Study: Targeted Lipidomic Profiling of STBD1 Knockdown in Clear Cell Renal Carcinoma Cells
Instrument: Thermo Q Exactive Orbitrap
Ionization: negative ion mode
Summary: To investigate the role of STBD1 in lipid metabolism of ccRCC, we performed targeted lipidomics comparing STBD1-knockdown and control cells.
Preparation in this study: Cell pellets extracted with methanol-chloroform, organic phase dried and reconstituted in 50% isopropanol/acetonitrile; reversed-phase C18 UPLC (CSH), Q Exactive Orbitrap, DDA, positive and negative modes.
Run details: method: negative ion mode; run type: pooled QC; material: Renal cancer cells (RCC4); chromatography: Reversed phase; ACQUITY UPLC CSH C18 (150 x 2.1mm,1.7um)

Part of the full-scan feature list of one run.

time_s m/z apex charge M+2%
778 1088.7448 2.4e5 1 -
781 666.6046 1.0e7 1 11
781 656.5759 3.1e6 1 32
781 780.5820 9.4e5 1 27
781 826.6338 9.3e5 1 14
781 734.5922 5.3e5 1 -
781 452.9233 4.1e5 - -
781 520.9108 2.7e5 - -
781 620.5986 2.6e5 1 -
781 680.6206 2.5e5 1 -
781 700.5253 2.4e5 1 91
781 446.9064 2.0e5 - -
783 856.6888 3.1e7 1 17
783 846.6599 6.9e6 1 40
783 924.6762 5.4e6 1 16
783 873.6789 2.5e6 1 14
783 970.6660 1.5e6 1 29
783 810.6827 1.1e6 1 12
783 992.6635 1.1e6 1 20
783 316.9481 5.7e5 1 -
783 248.9605 5.5e5 - -
783 914.6477 5.3e5 1 41
783 890.6093 3.8e5 1 104
783 378.9187 2.4e5 - -
783 982.6326 2.2e5 1 56
784 800.6182 1.2e6 1 15
784 384.9357 4.0e5 1 -
784 718.6381 2.3e5 - -
786 728.6419 3.0e5 1 -
789 682.5919 2.5e6 - -
789 709.6109 8.9e5 1 -
789 806.5984 4.6e5 1 -
789 694.6272 3.6e5 - -
789 685.5925 3.5e5 - -
789 726.5418 2.9e5 - -
789 728.5395 2.9e5 - -
793 861.7098 2.7e5 1 16
799 728.5580 3.3e5 1 -
799 884.7209 3.1e5 1 21
801 694.6362 4.1e6 1 12
801 684.6076 2.7e6 1 34
801 711.6266 1.2e6 1 10
801 808.6140 9.8e5 1 19
801 730.5552 3.9e5 1 -
801 762.6236 2.2e5 1 21
804 858.7048 5.7e6 1 16
804 848.6759 2.5e6 1 40
804 668.6206 1.8e6 1 11
804 926.6922 1.2e6 1 18
804 658.5919 1.1e6 1 36
804 875.6950 6.4e5 1 18
804 972.6817 3.7e5 1 26
804 782.5980 3.5e5 1 25
804 994.6792 3.4e5 1 18
804 916.6632 2.0e5 1 40
807 696.6079 3.8e5 - -
809 706.6368 4.3e5 1 -
809 712.6487 2.1e5 1 -
812 680.6209 1.3e6 1 13
812 670.5924 1.0e6 1 33
812 870.7054 5.2e5 1 17
812 697.6112 4.3e5 1 13
812 860.6754 2.7e5 1 37
812 794.5986 2.5e5 1 25
822 293.1764 5.5e5 1 -
822 473.2833 2.1e5 1 -
825 713.5759 3.6e5 1 12
825 588.8986 2.1e5 - -
834 682.6365 2.9e5 1 -
834 672.6081 2.5e5 1 37
837 710.6233 1.2e6 - -
837 720.6523 1.1e6 1 14
837 737.6426 4.2e5 1 -
839 854.6652 2.2e5 1 17
842 884.7202 1.1e6 1 16
842 874.6917 3.8e5 1 37
842 678.6415 2.0e5 1 -
843 694.6359 2.3e7 1 12
843 684.6071 9.9e6 1 36
843 711.6261 2.9e6 1 12
843 828.6496 2.0e6 1 15
843 808.6136 1.8e6 1 24
843 728.5568 8.1e5 1 104
843 762.6234 6.5e5 1 13
843 896.6367 4.5e5 1 13
843 648.6297 4.0e5 1 -
843 793.5530 2.1e5 1 -
843 964.6241 2.0e5 1 17
843 783.5247 2.0e5 1 40
858 722.6686 2.5e5 1 -
858 712.6397 2.3e5 - -
861 886.7368 2.0e5 1 19
863 696.6518 3.9e6 1 13
863 686.6231 2.7e6 1 33
863 713.6422 1.0e6 1 10
863 810.6296 7.0e5 1 21
863 730.5729 3.6e5 1 97
871 708.6525 4.3e5 1 13
871 698.6238 3.5e5 1 37
894 856.6811 2.7e5 1 12
896 722.6677 9.7e5 1 13
896 712.6388 8.3e5 1 35
896 739.6582 2.9e5 1 -
909 724.6832 3.6e5 1 -
909 714.6545 2.9e5 1 31
929 1399.9645 3.1e5 1 36
930 1447.9627 2.0e5 1 -
932 1425.9809 5.7e5 1 40
935 1451.9963 5.0e5 1 -
948 1427.9963 8.6e5 1 40
948 1401.9796 2.6e5 1 44
950 1449.9781 3.0e5 1 -
951 1454.0117 8.6e5 1 44
951 1475.9935 2.9e5 1 51
965 1403.9957 4.6e5 1 40
965 1430.0112 3.9e5 1 36
966 1456.0271 6.8e5 1 38
966 1478.0089 2.5e5 1 -
1008 316.9481 5.0e5 1 2
1008 248.9610 3.8e5 1 -
1008 384.9357 3.5e5 1 -
1008 452.9232 3.4e5 1 -
1012 293.1762 5.8e5 1 -
1137 492.1094 2.0e5 - -
1221 248.9733 1.2e7 - -
1226 306.9195 2.4e5 - -
1227 578.8695 3.8e5 1 32
1227 510.8818 3.3e5 1 29
1227 442.8945 2.8e5 1 30
1229 249.9774 7.1e5 1 -
1229 235.9260 3.3e5 1 -
1229 646.8571 3.0e5 1 32
1229 714.8444 2.4e5 1 35
1229 782.8322 2.2e5 1 36
1230 833.7948 1.8e6 1 -
1230 947.7719 7.6e5 1 23
1230 823.7664 7.3e5 1 36
1230 850.7844 6.3e5 1 -
1230 604.8724 2.0e5 - -
1232 588.8983 1.3e6 1 4
1232 452.9233 1.3e6 1 3
1232 520.9106 1.2e6 1 4
1232 656.8858 1.0e6 1 5
1232 316.9481 9.8e5 1 3
1232 384.9357 9.0e5 1 3
1232 248.9612 7.3e5 1 -
1232 792.8608 7.2e5 1 4
1232 860.8482 4.9e5 1 6
1232 928.8361 3.6e5 1 -
1232 996.8230 2.5e5 1 -
1234 724.8732 8.6e5 1 4
